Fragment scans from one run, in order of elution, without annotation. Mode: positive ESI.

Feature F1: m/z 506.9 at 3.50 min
171.1 (100),
143.1 (77),
213.1 (66),
143.1 (57),
156.1 (42),
254.1 (41),
228.1 (29),
195.1 (23),
145.1 (22),
173.1 (22),
485.3 (21),
382.2 (21),
157.1 (20),
375.1 (20),
337.6 (20),
110.1 (20),
144.1 (18),
212.1 (18)

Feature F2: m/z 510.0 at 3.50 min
171.1 (100),
110.1 (89),
143.1 (47),
213.1 (45),
143.1 (42),
382.2 (40),
383.2 (35),
355.2 (32),
215.1 (32),
228.1 (31),
205.1 (29),
60.3 (26),
220.6 (26),
439.3 (26),
495.3 (25),
383.7 (24),
346.1 (23),
399.2 (23)

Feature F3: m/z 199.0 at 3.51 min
157.0 (100),
175.0 (81),
177.0 (65),
141.0 (43),
123.0 (41),
121.0 (38),
82.1 (35),
159.0 (35),
176.0 (31),
139.0 (31),
193.0 (30),
69.0 (28),
129.9 (26),
179.0 (25),
138.6 (24),
163.7 (24),
45.3 (24),
127.9 (24)

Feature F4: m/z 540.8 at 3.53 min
171.1 (100),
157.1 (89),
143.1 (48),
395.5 (42),
428.8 (42),
155.1 (39),
129.1 (38),
255.1 (36),
313.2 (34),
339.5 (33),
183.1 (32),
186.1 (32),
129.1 (32),
183.1 (32),
442.2 (31),
350.9 (30),
374.8 (29),
341.0 (29)

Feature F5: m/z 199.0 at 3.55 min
141.0 (100),
175.0 (63),
177.0 (52),
139.0 (47),
157.0 (45),
141.5 (28),
86.0 (27),
78.6 (25),
122.9 (25),
94.8 (25),
194.9 (25),
138.5 (24),
174.1 (24),
123.0 (23),
157.4 (21),
193.0 (21),
94.7 (20),
168.9 (20)

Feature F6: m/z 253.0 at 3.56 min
216.9 (100),
234.9 (84),
198.9 (79),
172.1 (48),
233.0 (43),
161.0 (40),
168.9 (39),
122.0 (38),
250.0 (37),
216.9 (37),
148.0 (35),
205.2 (35),
213.9 (35),
236.9 (35),
156.0 (34),
182.9 (34),
190.9 (33),
252.9 (33)

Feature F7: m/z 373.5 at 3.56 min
129.1 (100),
321.6 (64),
165.1 (63),
248.1 (60),
352.2 (60),
318.9 (57),
319.9 (57),
110.1 (56),
337.6 (55),
346.9 (54),
171.1 (53),
169.1 (52),
183.1 (52),
231.1 (51),
353.6 (51),
368.1 (51),
148.6 (50),
211.2 (49)

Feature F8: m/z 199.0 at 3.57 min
139.0 (100),
175.0 (79),
157.0 (61),
121.0 (61),
123.0 (40),
114.0 (37),
53.1 (31),
177.0 (30),
176.0 (29),
159.0 (26),
141.1 (25),
141.0 (24),
66.6 (24),
140.0 (24),
141.0 (23),
194.0 (23),
191.9 (23),
78.7 (22)

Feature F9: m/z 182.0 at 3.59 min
107.0 (100),
164.0 (74),
131.0 (72),
116.9 (69),
173.0 (61),
102.0 (60),
134.0 (57),
153.0 (49),
134.9 (47),
127.9 (46),
137.0 (40),
59.6 (39),
114.0 (39),
117.9 (39),
163.1 (39),
98.0 (38),
99.5 (37),
157.0 (37)

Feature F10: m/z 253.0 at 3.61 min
234.9 (100),
198.9 (64),
253.0 (33),
217.9 (31),
218.9 (27),
45.9 (26),
218.1 (23),
211.9 (21),
190.5 (21),
201.9 (20),
208.7 (20),
172.0 (19),
129.5 (19),
224.0 (19),
199.9 (18),
186.1 (17),
194.9 (17),
169.9 (16)

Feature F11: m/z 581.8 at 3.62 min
171.1 (100),
353.2 (50),
155.1 (44),
183.1 (39),
284.1 (38),
255.1 (35),
143.1 (34),
143.1 (30),
555.3 (30),
272.2 (28),
127.1 (25),
381.2 (23),
312.2 (22),
438.2 (22),
240.2 (21),
268.2 (20),
440.2 (19),
324.3 (18)

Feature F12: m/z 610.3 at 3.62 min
183.1 (100),
353.2 (65),
143.1 (59),
211.2 (54),
171.1 (53),
46.1 (40),
433.7 (40),
465.3 (39),
481.8 (39),
297.6 (38),
47.3 (37),
184.2 (37),
268.1 (36),
526.0 (36),
241.1 (36),
438.2 (36),
426.2 (35),
563.6 (35)

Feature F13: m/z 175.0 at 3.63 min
175.0 (100),
138.9 (88),
157.0 (39),
125.0 (34),
79.4 (33),
116.0 (30),
143.0 (29),
151.0 (29),
137.7 (29),
163.5 (29),
153.0 (25),
100.0 (24),
144.0 (24),
159.0 (24),
161.2 (24),
134.9 (23),
153.0 (23),
173.0 (23)

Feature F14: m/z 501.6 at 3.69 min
171.1 (100),
156.1 (68),
110.1 (61),
143.1 (59),
143.1 (54),
185.1 (36),
228.1 (33),
104.1 (30),
189.1 (26),
213.1 (26),
357.2 (25),
244.1 (24),
446.2 (24),
145.1 (23),
178.1 (22),
172.1 (22),
372.2 (21),
143.2 (21)

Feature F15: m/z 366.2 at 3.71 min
120.1 (100),
301.2 (52),
244.2 (36),
155.1 (33),
129.1 (31),
93.8 (23),
115.1 (23),
172.9 (22),
141.0 (21),
68.7 (20),
180.6 (20),
111.1 (20),
214.4 (20),
224.9 (20),
269.1 (18),
269.9 (18),
270.4 (18),
323.9 (18)

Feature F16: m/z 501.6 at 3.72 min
143.1 (100),
171.1 (66),
213.1 (54),
110.1 (48),
254.1 (32),
156.1 (31),
303.1 (31),
195.1 (28),
400.2 (28),
272.1 (27),
329.7 (26),
172.1 (25),
372.9 (25),
185.1 (25),
319.3 (25),
72.9 (24),
406.2 (24),
160.1 (23)

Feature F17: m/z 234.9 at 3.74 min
235.0 (100),
198.9 (93),
168.9 (71),
216.9 (64),
176.0 (38),
120.1 (38),
151.0 (38),
217.9 (38),
137.4 (37),
167.9 (37),
150.9 (35),
200.9 (35),
141.1 (35),
228.0 (34),
94.6 (33),
100.9 (33),
162.0 (32),
203.9 (31)

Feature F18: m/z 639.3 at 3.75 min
269.2 (100),
489.2 (59),
353.2 (54),
375.2 (54),
159.1 (52),
155.1 (48),
237.1 (48),
280.2 (45),
198.1 (45),
444.8 (45),
297.2 (44),
351.2 (43),
579.0 (43),
435.2 (42),
461.2 (42),
612.3 (42),
214.9 (41),
127.1 (40)

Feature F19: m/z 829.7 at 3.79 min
299.2 (100),
127.1 (82),
612.3 (69),
273.1 (67),
171.1 (60),
240.2 (54),
609.3 (53),
69.1 (47),
727.5 (43),
300.2 (42),
138.6 (41),
145.1 (41),
172.1 (40),
635.0 (40),
78.9 (40),
195.1 (38),
155.1 (37),
191.1 (37)

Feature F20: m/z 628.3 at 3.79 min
127.1 (100),
255.1 (56),
382.2 (42),
184.5 (41),
445.7 (41),
129.1 (39),
489.2 (39),
229.2 (38),
215.1 (37),
538.3 (37),
484.6 (37),
243.1 (35),
591.3 (35),
143.1 (35),
183.1 (35),
392.7 (34),
209.1 (33),
257.2 (33)

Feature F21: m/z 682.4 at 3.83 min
171.1 (100),
272.1 (88),
271.1 (78),
398.2 (55),
143.1 (52),
517.3 (48),
498.3 (46),
593.2 (45),
338.2 (44),
353.0 (43),
485.5 (42),
598.8 (42),
482.2 (41),
485.3 (41),
564.8 (41),
242.1 (40),
136.1 (37),
347.7 (37)

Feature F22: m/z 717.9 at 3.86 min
171.1 (100),
143.1 (68),
442.2 (59),
342.2 (39),
255.1 (38),
597.3 (33),
270.1 (32),
127.1 (30),
469.2 (30),
242.2 (29),
312.2 (28),
143.1 (27),
299.2 (26),
115.1 (26),
215.1 (26),
425.2 (26),
242.1 (25),
188.1 (25)

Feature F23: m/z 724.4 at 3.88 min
496.8 (100),
612.3 (97),
211.2 (88),
555.3 (79),
171.1 (75),
297.2 (75),
155.1 (74),
425.2 (74),
538.3 (70),
143.1 (64),
344.2 (62),
185.1 (60),
239.2 (60),
183.1 (57),
212.2 (57),
286.1 (56),
183.2 (54),
143.1 (49)

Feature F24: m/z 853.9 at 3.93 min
171.1 (100),
242.1 (97),
417.2 (76),
268.1 (74),
214.1 (69),
313.2 (60),
449.2 (46),
120.1 (44),
748.4 (43),
819.4 (38),
510.3 (38),
321.8 (36),
283.2 (36),
336.0 (36),
702.8 (36),
749.9 (36),
81.3 (34),
463.2 (34)

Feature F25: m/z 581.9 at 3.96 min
171.1 (100),
127.1 (71),
143.1 (62),
64.7 (41),
377.2 (38),
387.9 (38),
265.6 (37),
377.6 (36),
463.2 (36),
481.3 (36),
446.7 (35),
239.1 (34),
256.0 (34),
268.1 (34),
345.6 (34),
577.3 (34),
271.1 (33),
393.2 (33)

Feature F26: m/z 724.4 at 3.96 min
343.2 (100),
143.1 (81),
127.1 (56),
143.1 (52),
171.1 (52),
497.3 (49),
612.3 (49),
325.1 (45),
496.8 (45),
428.2 (44),
544.7 (38),
555.3 (38),
212.1 (37),
411.7 (36),
713.3 (36),
326.1 (35),
618.6 (35),
70.3 (34)

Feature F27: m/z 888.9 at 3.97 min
242.1 (100),
487.2 (91),
448.2 (77),
155.1 (65),
855.4 (61),
188.1 (60),
117.8 (59),
581.6 (57),
597.3 (56),
171.1 (55),
801.4 (55),
339.2 (54),
749.4 (52),
173.1 (51),
228.4 (51),
880.8 (51),
583.5 (50),
637.3 (50)

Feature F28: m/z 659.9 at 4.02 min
173.1 (100),
171.1 (88),
155.1 (60),
574.8 (46),
116.1 (46),
183.1 (45),
143.1 (37),
269.2 (35),
284.1 (33),
59.9 (31),
308.2 (31),
421.7 (30),
429.8 (30),
469.2 (30),
262.1 (29),
327.7 (29),
343.1 (29),
399.2 (29)

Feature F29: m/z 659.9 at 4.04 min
171.1 (100),
337.2 (79),
173.1 (59),
197.1 (56),
312.1 (52),
155.1 (50),
211.1 (49),
122.2 (48),
284.2 (47),
256.2 (46),
493.3 (44),
422.2 (44),
172.1 (43),
517.3 (42),
463.2 (41),
110.1 (39),
143.1 (39),
504.1 (39)

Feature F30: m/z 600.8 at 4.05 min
173.1 (100),
286.1 (73),
177.1 (68),
380.1 (41),
120.1 (37),
343.2 (36),
327.2 (33),
285.2 (32),
488.2 (32),
412.2 (30),
542.2 (30),
553.3 (30),
472.8 (29),
559.6 (29),
138.1 (28),
355.2 (28),
554.3 (28),
264.0 (28)

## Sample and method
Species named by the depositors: Actinomyces
MS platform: maXis
Title: ICBG Stuffs Upload
Tags: proteomics
MassIVE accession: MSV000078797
